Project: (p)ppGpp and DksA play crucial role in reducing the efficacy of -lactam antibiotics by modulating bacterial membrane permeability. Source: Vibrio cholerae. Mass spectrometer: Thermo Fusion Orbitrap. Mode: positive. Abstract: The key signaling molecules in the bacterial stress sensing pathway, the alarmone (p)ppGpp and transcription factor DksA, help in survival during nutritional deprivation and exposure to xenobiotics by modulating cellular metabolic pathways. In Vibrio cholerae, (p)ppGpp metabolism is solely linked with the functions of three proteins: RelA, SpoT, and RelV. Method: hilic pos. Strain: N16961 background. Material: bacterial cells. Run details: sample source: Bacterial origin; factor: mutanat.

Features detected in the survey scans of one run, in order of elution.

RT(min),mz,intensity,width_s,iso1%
15.31,141.005,6.3e3,76,-
15.31,310.201,4.4e3,21,-
15.34,263.249,9.2e3,120,-
15.34,126.055,4.4e3,27,-
15.37,163.133,6.7e4,736,-
15.40,195.123,8.1e3,34,-
15.40,175.163,5.9e3,156,-
15.40,201.026,5.5e3,231,-
15.49,252.919,5.8e3,67,-
15.49,380.707,4.4e3,168,-
15.52,127.075,5.1e3,90,-
15.52,284.779,4.8e3,34,-
15.52,486.553,4.6e3,101,-
15.55,89.060,8.7e3,172,-
15.58,294.292,6.4e3,50,-
15.61,280.276,5.2e3,64,-
15.61,448.117,4.4e3,27,-
15.64,200.023,6.4e4,492,-
15.64,174.160,5.3e4,199,-
15.64,282.840,4.6e3,74,-
15.64,456.632,4.4e3,25,-
15.67,115.088,4.4e3,28,-
15.70,175.133,1.0e4,27,-
15.70,248.781,4.5e3,89,-
15.73,358.980,5.1e3,78,-
15.76,195.123,8.7e3,18,-
15.78,174.112,6.2e3,105,-
15.78,484.653,4.6e3,11,-
15.78,142.086,4.5e3,46,-
15.84,276.253,6.2e3,12,-
15.84,84.045,4.3e3,58,-
15.87,101.096,6.4e3,28,-
15.87,408.626,5.3e3,30,-
15.87,410.720,5.0e3,115,-
15.87,315.212,4.9e3,82,-
15.87,294.790,4.3e3,110,-
15.90,175.133,8.4e3,43,-
15.93,181.028,3.4e4,110,-
15.93,195.123,8.8e3,14,-
15.93,469.277,6.7e3,388,-
